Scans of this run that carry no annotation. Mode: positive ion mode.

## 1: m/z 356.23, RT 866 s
115.85 | 235
199.97 | 413
337.89 | 999

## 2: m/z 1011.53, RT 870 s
653.19 | 81
654.34 | 81
655.33 | 97
669.43 | 96
670.43 | 217
711.33 | 56
712.45 | 115
742.44 | 85
767.33 | 138
768.46 | 404
769.45 | 100
794.38 | 91
839.51 | 119
849.37 | 56
861.39 | 165
862.37 | 52
878.56 | 85
879.36 | 195
880.39 | 64
896.44 | 116
992.46 | 999
993.54 | 315

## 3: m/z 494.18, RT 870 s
141.87 | 294
210.86 | 375
214.14 | 352
222.13 | 469
223.27 | 301
238.86 | 405
285.09 | 464
302.81 | 997
331.05 | 480
367.29 | 547
380.30 | 999
427.01 | 577
434.01 | 508
451.04 | 553
461.21 | 342
462.40 | 470
465.42 | 289
466.24 | 390
472.23 | 697
476.21 | 686
484.97 | 753
493.97 | 331

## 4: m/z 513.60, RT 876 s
299.04 | 41
392.25 | 112
392.97 | 66
405.38 | 81
427.95 | 76
438.85 | 118
447.90 | 999
448.84 | 59
504.44 | 572

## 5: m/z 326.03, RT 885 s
135.51 | 379
142.75 | 184
184.11 | 240
192.08 | 258
206.97 | 448
211.19 | 382
215.22 | 176
221.05 | 202
233.02 | 395
237.95 | 398
248.92 | 285
250.89 | 236
266.70 | 343
270.09 | 588
272.13 | 210
282.06 | 273
283.06 | 197
284.15 | 256
307.45 | 287
308.28 | 999
312.06 | 244
317.63 | 326

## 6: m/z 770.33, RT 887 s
391.36 | 110
556.04 | 117
562.41 | 106
598.45 | 127
621.12 | 95
636.19 | 146
637.27 | 139
638.27 | 722
646.96 | 152
655.17 | 326
656.20 | 996
669.03 | 203
670.39 | 999
697.38 | 237
708.25 | 122
710.76 | 171
720.25 | 108
725.55 | 93
738.33 | 277
751.38 | 631
752.32 | 380
761.31 | 122

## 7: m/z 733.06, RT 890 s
386.28 | 69
408.33 | 158
523.15 | 63
561.48 | 72
579.13 | 270
590.29 | 62
601.41 | 82
633.90 | 98
650.86 | 99
658.04 | 87
670.67 | 83
673.28 | 72
682.31 | 157
696.59 | 72
697.65 | 107
700.46 | 186
701.22 | 162
701.96 | 69
703.55 | 72
714.09 | 390
715.28 | 999
718.95 | 77

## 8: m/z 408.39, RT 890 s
137.96 | 185
193.96 | 322
293.02 | 87
311.16 | 999
312.14 | 45
390.25 | 534

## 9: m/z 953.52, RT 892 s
565.31 | 59
651.47 | 51
765.39 | 227
792.38 | 113
867.46 | 999
868.47 | 127
877.30 | 44
895.41 | 626
896.39 | 119

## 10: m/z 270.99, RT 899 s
105.06 | 168
122.94 | 270
143.91 | 144
145.18 | 243
146.91 | 221
156.86 | 148
158.76 | 602
168.81 | 144
173.12 | 192
174.52 | 350
183.09 | 192
210.82 | 313
214.95 | 250
224.97 | 226
226.89 | 237
243.25 | 498
250.34 | 243
251.26 | 273
253.16 | 999
256.11 | 433
262.31 | 208
271.06 | 273

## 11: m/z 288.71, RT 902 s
104.93 | 182
145.04 | 140
147.03 | 155
161.01 | 109
170.88 | 110
173.09 | 380
174.85 | 171
176.97 | 328
201.20 | 262
205.34 | 154
219.19 | 176
225.16 | 132
228.18 | 151
238.03 | 109
245.07 | 109
246.98 | 208
252.98 | 200
257.16 | 224
270.27 | 612
271.16 | 999
279.63 | 142
280.57 | 127

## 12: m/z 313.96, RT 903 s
143.95 | 72
174.21 | 49
196.13 | 82
204.58 | 56
217.25 | 60
229.89 | 62
232.18 | 147
232.95 | 51
244.17 | 52
246.94 | 53
250.48 | 50
266.28 | 60
270.95 | 91
282.31 | 68
286.35 | 45
289.38 | 61
295.07 | 567
296.02 | 999
305.07 | 81

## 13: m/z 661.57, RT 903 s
315.00 | 41
333.12 | 248
334.45 | 47
349.15 | 86
351.17 | 346
352.10 | 55
431.18 | 53
527.19 | 48
545.26 | 279
546.38 | 52
563.21 | 121
591.29 | 98
625.24 | 52
643.32 | 999
644.38 | 338

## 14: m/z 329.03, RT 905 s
122.85 | 150
131.02 | 155
134.06 | 100
149.13 | 296
159.20 | 122
160.07 | 140
177.12 | 95
184.35 | 190
185.34 | 247
254.97 | 189
259.23 | 182
272.18 | 141
279.37 | 176
282.97 | 169
286.64 | 595
293.33 | 428
300.52 | 207
301.38 | 130
311.03 | 999
319.40 | 205
320.54 | 132
329.31 | 320

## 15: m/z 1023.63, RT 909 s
652.44 | 100
668.33 | 207
669.41 | 277
670.44 | 88
683.41 | 163
710.14 | 133
711.40 | 70
725.40 | 158
741.36 | 104
767.44 | 431
768.42 | 139
781.42 | 185
852.49 | 132
862.53 | 79
874.46 | 209
875.57 | 118
878.41 | 124
892.33 | 77
909.49 | 110
1004.83 | 105
1005.45 | 999
1006.47 | 295

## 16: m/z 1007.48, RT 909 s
654.28 | 268
711.31 | 261
765.42 | 177
767.41 | 365
798.38 | 178
854.49 | 387
855.72 | 147
875.51 | 229
880.27 | 328
894.49 | 143
905.25 | 202
906.44 | 339
921.39 | 723
922.34 | 272
937.51 | 178
961.44 | 594
962.47 | 212
963.41 | 241
979.54 | 671
980.61 | 339
989.45 | 999
990.61 | 268

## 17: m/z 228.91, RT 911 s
90.78 | 117
107.84 | 342
130.14 | 168
132.95 | 215
134.97 | 213
145.09 | 197
146.95 | 153
150.79 | 999
158.21 | 211
159.03 | 645
169.17 | 155
173.14 | 787
176.13 | 159
185.05 | 252
186.12 | 238
187.05 | 451
194.42 | 138
200.99 | 418
207.21 | 124
211.06 | 984
214.00 | 262
219.69 | 289

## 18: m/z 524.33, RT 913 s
167.10 | 62
197.88 | 146
223.08 | 258
291.50 | 115
292.14 | 576
302.05 | 371
311.94 | 153
319.89 | 999
433.91 | 822
452.21 | 308
506.14 | 890

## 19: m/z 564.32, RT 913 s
380.14 | 130
492.17 | 112
528.25 | 41
546.21 | 999
547.25 | 42

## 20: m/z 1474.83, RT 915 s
709.07 | 55
787.05 | 42
800.68 | 190
849.12 | 113
886.13 | 238
931.46 | 134
1018.22 | 196
1053.97 | 333
1068.42 | 63
1104.75 | 263
1115.15 | 92
1125.36 | 66
1238.42 | 149
1245.64 | 555
1296.39 | 406
1316.06 | 191
1372.87 | 999
1393.57 | 132
1412.61 | 231
1429.76 | 190
1456.09 | 91

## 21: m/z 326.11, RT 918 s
175.67 | 40
185.97 | 61
229.21 | 55
233.01 | 85
251.20 | 47
254.14 | 48
256.09 | 73
257.88 | 124
266.12 | 52
280.15 | 96
298.21 | 194
308.09 | 999
309.11 | 50
316.44 | 51

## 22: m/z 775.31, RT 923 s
281.19 | 80
298.05 | 43
412.08 | 394
455.18 | 50
507.08 | 84
564.36 | 805
582.17 | 999
700.22 | 44
757.20 | 121

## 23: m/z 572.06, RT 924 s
326.58 | 163
392.62 | 140
408.31 | 344
440.01 | 466
442.91 | 164
454.52 | 345
471.25 | 158
472.40 | 328
499.30 | 413
500.21 | 233
510.03 | 219
511.19 | 507
513.65 | 144
525.99 | 327
527.40 | 139
535.34 | 552
536.30 | 378
538.48 | 167
540.40 | 153
553.22 | 999
554.36 | 999
555.21 | 195

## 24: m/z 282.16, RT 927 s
115.94 | 231
166.91 | 999
235.80 | 126
263.98 | 122

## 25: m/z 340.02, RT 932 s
142.86 | 100
144.84 | 147
170.96 | 621
196.07 | 130
203.99 | 228
212.19 | 192
224.17 | 109
226.17 | 347
247.70 | 167
283.00 | 97
283.88 | 94
292.54 | 99
293.44 | 184
294.29 | 999
307.30 | 151
312.06 | 341
312.71 | 111
321.46 | 277
322.27 | 850
324.57 | 134
333.53 | 212
340.18 | 140

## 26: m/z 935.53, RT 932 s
478.22 | 71
498.31 | 379
508.35 | 68
565.31 | 999
566.36 | 312
581.37 | 230
587.39 | 74
590.37 | 86
616.33 | 340
623.34 | 126
633.39 | 127
644.18 | 212
651.40 | 984
652.48 | 367
765.34 | 302
766.36 | 141
782.44 | 233
783.57 | 96
792.47 | 275
793.44 | 78
917.40 | 114
918.45 | 72

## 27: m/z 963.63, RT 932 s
593.38 | 115
661.25 | 99
721.47 | 91
747.34 | 103
808.40 | 177
809.49 | 128
810.41 | 147
831.55 | 114
832.52 | 133
836.39 | 304
837.31 | 161
862.39 | 205
863.42 | 144
877.43 | 527
878.36 | 306
891.34 | 157
893.48 | 130
919.41 | 102
935.44 | 999
936.43 | 527
945.36 | 575
946.41 | 222

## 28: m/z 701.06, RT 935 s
277.04 | 79
344.32 | 80
362.09 | 999
533.28 | 118
538.43 | 99
620.28 | 40
682.34 | 126
683.19 | 209

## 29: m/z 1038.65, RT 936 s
666.45 | 250
668.39 | 631
669.11 | 115
689.65 | 110
725.58 | 175
755.33 | 111
775.57 | 107
839.57 | 320
852.14 | 304
852.94 | 250
868.51 | 191
892.16 | 113
899.94 | 148
910.53 | 105
924.34 | 127
934.41 | 164
963.83 | 103
965.22 | 148
993.56 | 178
1005.13 | 246
1010.34 | 284
1019.34 | 999

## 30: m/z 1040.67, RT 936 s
594.55 | 485
645.24 | 462
655.01 | 418
685.36 | 312
689.28 | 326
691.01 | 588
692.43 | 463
738.29 | 376
751.61 | 243
797.45 | 405
865.96 | 356
881.20 | 273
897.10 | 396
907.64 | 354
926.99 | 433
979.46 | 477
995.46 | 248
1007.20 | 999
1007.85 | 694
1009.37 | 362
1021.22 | 382
1022.50 | 246

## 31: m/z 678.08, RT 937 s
295.26 | 56
298.09 | 93
334.37 | 66
362.10 | 62
375.43 | 71
414.41 | 98
443.83 | 100
477.26 | 96
540.38 | 116
545.20 | 84
563.42 | 333
564.28 | 139
565.08 | 68
580.08 | 57
606.14 | 93
617.12 | 74
618.03 | 102
627.86 | 111
645.26 | 95
659.23 | 999
660.22 | 709
661.79 | 127

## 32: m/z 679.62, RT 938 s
328.85 | 150
344.17 | 124
429.16 | 141
447.00 | 149
477.19 | 269
482.36 | 177
493.32 | 329
511.26 | 155
537.31 | 176
547.86 | 104
558.39 | 217
579.48 | 187
608.27 | 101
619.61 | 147
620.80 | 999
629.49 | 174
635.67 | 260
637.33 | 153
647.29 | 161
661.03 | 782
662.23 | 383
679.57 | 142

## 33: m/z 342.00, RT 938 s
116.94 | 72
134.10 | 105
157.89 | 84
176.00 | 184
198.97 | 114
224.21 | 120
227.12 | 87
235.34 | 155
237.22 | 158
272.04 | 70
276.80 | 201
281.22 | 80
309.37 | 68
311.21 | 112
313.49 | 77
314.45 | 138
322.58 | 806
323.29 | 999
324.23 | 392
326.42 | 141
327.61 | 123
342.02 | 137

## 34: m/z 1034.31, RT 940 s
380.25 | 210
501.30 | 220
551.35 | 241
665.38 | 414
671.66 | 221
707.34 | 665
708.30 | 934
746.86 | 197
776.26 | 162
852.51 | 250
861.65 | 232
863.46 | 213
865.69 | 244
907.48 | 421
921.33 | 190
927.11 | 370
934.54 | 498
948.69 | 521
989.69 | 162
1006.73 | 656
1007.54 | 491
1016.18 | 999

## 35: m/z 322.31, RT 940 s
109.01 | 45
113.91 | 105
115.85 | 999
118.82 | 64
122.89 | 41
132.98 | 58
136.92 | 41
147.06 | 54
178.98 | 125
189.04 | 200
207.00 | 215
276.27 | 174

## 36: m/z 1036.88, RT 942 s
455.28 | 580
467.35 | 284
542.52 | 750
610.54 | 290
627.66 | 543
697.37 | 178
700.08 | 660
711.75 | 167
801.32 | 179
837.24 | 533
862.36 | 290
880.59 | 52
902.02 | 92
922.67 | 999
949.65 | 859
991.19 | 102
1001.16 | 499
1013.77 | 371

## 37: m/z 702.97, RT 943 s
344.18 | 125
345.22 | 106
362.12 | 999
363.11 | 871

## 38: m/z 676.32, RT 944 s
277.09 | 999
307.37 | 90
365.09 | 121
474.25 | 100
505.59 | 64
513.41 | 390
515.67 | 77
555.23 | 86
560.71 | 98
562.42 | 636
563.14 | 118
569.99 | 106
585.56 | 110
603.66 | 141
615.23 | 145
643.44 | 225
644.28 | 267
649.66 | 95
657.50 | 90
658.22 | 122
659.05 | 113
661.16 | 189

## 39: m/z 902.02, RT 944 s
413.38 | 205
453.08 | 999
472.35 | 476
512.64 | 435
540.05 | 263
549.13 | 256
562.27 | 330
609.43 | 292
617.06 | 450
625.28 | 269
642.91 | 349
663.73 | 221
702.13 | 336
738.10 | 257
750.06 | 320
767.41 | 433
797.36 | 150
815.40 | 719
822.31 | 313
863.53 | 307
864.51 | 161
883.61 | 491

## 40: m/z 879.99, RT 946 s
296.82 | 184
298.48 | 328
315.91 | 272
506.58 | 139
520.74 | 499
537.79 | 143
597.31 | 177
647.11 | 517
679.24 | 161
703.40 | 338
709.05 | 646
738.25 | 456
743.16 | 440
747.27 | 330
768.40 | 158
834.50 | 498
836.23 | 827
847.19 | 182
851.27 | 271
861.02 | 191
861.84 | 999
862.48 | 154

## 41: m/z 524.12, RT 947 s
167.00 | 63
169.89 | 41
197.94 | 150
223.12 | 298
291.98 | 644
302.17 | 351
311.81 | 159
319.87 | 999
433.90 | 822
452.30 | 305
506.12 | 802

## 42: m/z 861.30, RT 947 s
267.21 | 54
281.08 | 999
298.19 | 61
370.25 | 58
497.21 | 904
521.31 | 42
536.33 | 57
554.20 | 55
566.22 | 43
608.21 | 42
648.93 | 107
649.59 | 476
667.16 | 756
682.55 | 48
746.35 | 62
789.08 | 72
828.23 | 85
842.31 | 690
843.31 | 42

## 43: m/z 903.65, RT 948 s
341.36 | 98
490.36 | 79
517.45 | 82
550.47 | 361
558.14 | 198
564.16 | 94
569.07 | 77
573.05 | 85
582.35 | 122
626.88 | 74
676.30 | 60
711.39 | 114
729.19 | 999
730.19 | 119
741.27 | 68
816.00 | 101
840.36 | 77
867.31 | 62
871.28 | 79
884.66 | 190
885.49 | 189
886.43 | 113

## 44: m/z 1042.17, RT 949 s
500.48 | 50
516.05 | 101
528.11 | 91
533.14 | 125
534.31 | 86
534.96 | 65
601.35 | 57
683.22 | 68
684.34 | 132
701.36 | 243
702.19 | 999
853.81 | 81
854.47 | 119
869.51 | 77
883.39 | 69
918.82 | 53
938.53 | 52
1009.05 | 69
1010.29 | 263
1020.41 | 56
1023.26 | 161
1024.12 | 172

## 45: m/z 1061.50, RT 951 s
557.82 | 196
564.81 | 150
566.31 | 149
700.30 | 148
702.85 | 164
719.31 | 232
721.11 | 999
732.93 | 348
734.14 | 183
735.02 | 158
765.80 | 94
836.73 | 132
838.46 | 155
899.25 | 136
914.67 | 138
942.18 | 131
989.62 | 145
1023.25 | 116
1024.46 | 138
1025.48 | 129
1034.68 | 121
1041.68 | 155

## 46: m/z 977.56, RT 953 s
735.49 | 157
768.40 | 148
808.47 | 279
809.49 | 122
823.42 | 118
824.43 | 340
825.44 | 107
845.41 | 155
846.38 | 373
850.29 | 310
851.35 | 125
861.35 | 133
876.43 | 230
877.57 | 129
878.45 | 107
891.41 | 695
892.43 | 482
907.41 | 164
949.45 | 894
950.53 | 437
959.46 | 999
960.46 | 426

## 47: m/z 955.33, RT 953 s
281.29 | 66
497.30 | 86
580.31 | 235
581.35 | 75
620.34 | 75
648.33 | 69
649.40 | 62
666.37 | 181
667.31 | 149
766.42 | 95
775.33 | 999
776.41 | 284
793.27 | 366
794.39 | 100
813.74 | 68
814.41 | 186
868.44 | 547
869.46 | 210
878.29 | 70
896.36 | 359
897.42 | 119
937.53 | 283

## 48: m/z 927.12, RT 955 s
281.05 | 102
467.97 | 58
491.10 | 56
493.00 | 62
595.09 | 906
596.13 | 73
621.52 | 45
639.20 | 83
644.29 | 75
743.32 | 63
748.41 | 47
765.07 | 759
765.92 | 92
771.09 | 140
811.02 | 62
814.32 | 46
828.43 | 139
894.38 | 999
895.53 | 170
899.27 | 191
908.24 | 157
909.35 | 670

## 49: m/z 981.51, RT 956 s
623.27 | 270
709.31 | 138
811.48 | 103
827.44 | 161
848.42 | 120
849.44 | 156
853.54 | 161
879.44 | 152
893.53 | 142
894.43 | 388
895.30 | 173
910.39 | 138
923.42 | 108
936.47 | 173
948.77 | 195
949.49 | 999
950.44 | 189
951.66 | 114
952.50 | 548
953.58 | 117
962.41 | 861
963.42 | 184

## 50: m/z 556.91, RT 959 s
264.11 | 54
266.24 | 76
385.08 | 63
389.35 | 105
398.34 | 67
410.35 | 92
420.44 | 62
427.30 | 209
429.34 | 105
442.32 | 185
455.98 | 69
485.40 | 65
486.56 | 159
510.42 | 60
513.41 | 80
518.44 | 103
523.81 | 108
525.14 | 224
528.15 | 102
538.05 | 999
539.30 | 264
546.83 | 80

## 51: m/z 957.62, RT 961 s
281.12 | 90
497.14 | 162
498.30 | 126
578.20 | 52
579.15 | 76
593.15 | 81
650.48 | 64
653.07 | 77
654.17 | 122
667.28 | 58
668.26 | 114
730.27 | 49
786.20 | 88
797.41 | 63
814.34 | 140
815.25 | 525
829.27 | 73
843.16 | 118
898.61 | 42
912.23 | 89
938.38 | 999
939.39 | 125

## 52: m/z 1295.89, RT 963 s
964.53 | 76
977.38 | 294
978.50 | 999
979.58 | 173
1040.29 | 43
1276.55 | 53

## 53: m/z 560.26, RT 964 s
302.08 | 137
324.13 | 147
385.93 | 231
488.19 | 999
489.16 | 141
524.13 | 91
542.16 | 439

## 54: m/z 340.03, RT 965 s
108.72 | 47
129.79 | 999
142.79 | 57
199.89 | 92
226.11 | 49
268.66 | 47
272.06 | 55
281.99 | 72
294.12 | 117
321.43 | 139
322.20 | 305
325.17 | 87
340.03 | 229

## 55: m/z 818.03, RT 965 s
281.21 | 200
307.61 | 133
398.94 | 89
494.49 | 105
498.00 | 78
500.87 | 96
552.24 | 94
557.03 | 117
565.42 | 107
688.61 | 145
745.76 | 163
747.71 | 89
753.28 | 81
758.75 | 167
782.30 | 80
783.89 | 322
785.32 | 619
789.30 | 138
790.08 | 127
799.26 | 999
800.66 | 173
801.71 | 196

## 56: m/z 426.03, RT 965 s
154.97 | 144
165.00 | 106
204.39 | 115
214.17 | 148
215.28 | 203
233.55 | 113
252.25 | 128
256.40 | 179
264.17 | 132
283.19 | 234
299.41 | 119
310.29 | 210
355.33 | 165
365.91 | 155
368.26 | 109
382.86 | 114
384.92 | 177
394.39 | 204
407.32 | 697
408.45 | 999
410.90 | 99
416.66 | 103

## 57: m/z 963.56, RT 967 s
526.34 | 277
593.32 | 999
594.38 | 173
609.34 | 179
616.32 | 293
644.22 | 105
649.42 | 130
651.43 | 123
661.38 | 201
679.38 | 724
680.39 | 195
735.44 | 108
793.34 | 208
810.46 | 201
820.31 | 217
821.38 | 99
836.29 | 206
877.32 | 94
935.43 | 232
936.45 | 74
945.31 | 250
946.35 | 86

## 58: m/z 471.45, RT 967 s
291.51 | 207
307.07 | 130
309.31 | 187
345.01 | 197
357.34 | 382
372.54 | 173
373.32 | 141
386.16 | 310
387.05 | 165
400.61 | 199
407.64 | 389
411.55 | 257
415.41 | 257
426.96 | 165
435.41 | 142
438.34 | 169
439.34 | 750
443.22 | 365
453.23 | 999
454.35 | 428
456.65 | 386
471.28 | 532

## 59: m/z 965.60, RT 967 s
526.36 | 126
527.38 | 194
593.38 | 557
594.39 | 999
595.54 | 158
610.37 | 169
616.36 | 157
617.31 | 218
645.29 | 159
652.30 | 140
661.20 | 105
662.32 | 235
679.40 | 341
680.43 | 814
681.50 | 154
793.40 | 102
794.42 | 277
811.42 | 287
821.42 | 324
837.36 | 167
936.35 | 226
946.45 | 322

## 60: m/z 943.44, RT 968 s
505.12 | 76
506.23 | 115
658.47 | 72
659.16 | 71
730.31 | 50
772.28 | 58
785.06 | 102
786.29 | 264
815.32 | 66
825.35 | 67
843.14 | 97
857.43 | 41
913.69 | 49
914.36 | 400
915.58 | 110
924.40 | 999
925.56 | 107

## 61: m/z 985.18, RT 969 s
281.46 | 57
439.35 | 113
497.34 | 63
514.39 | 74
719.42 | 139
800.46 | 55
817.01 | 999
818.00 | 56
836.57 | 75
844.43 | 135
853.47 | 69
854.73 | 74
871.44 | 162
898.44 | 106
940.00 | 153
940.66 | 128
941.30 | 65
952.57 | 283
956.41 | 451
957.43 | 112
966.38 | 943
967.31 | 165

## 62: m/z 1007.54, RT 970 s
678.30 | 59
709.34 | 98
710.37 | 662
711.46 | 124
767.45 | 571
768.52 | 72
836.48 | 71
850.37 | 271
851.37 | 93
853.54 | 90
894.46 | 210
901.46 | 169
920.47 | 122
949.38 | 171
950.50 | 68
961.44 | 999
962.49 | 191
978.48 | 95
979.43 | 91
988.54 | 76
989.46 | 506
990.53 | 101

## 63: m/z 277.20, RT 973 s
92.88 | 178
94.81 | 141
106.89 | 211
120.87 | 493
132.97 | 114
134.89 | 958
146.98 | 136
148.95 | 999
158.98 | 107
161.02 | 151
163.02 | 495
166.85 | 124
175.02 | 169
180.87 | 155
195.02 | 313
206.99 | 213
213.09 | 109
221.15 | 273
231.13 | 150
235.06 | 237
241.09 | 458
259.05 | 464

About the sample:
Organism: Okeania plumata
Acquired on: LTQ Advantage Max spectrometer
Material: cyanobacteria
Method: LTQ Advantage Max
Project: Cyanobacteria, Okeania plumata
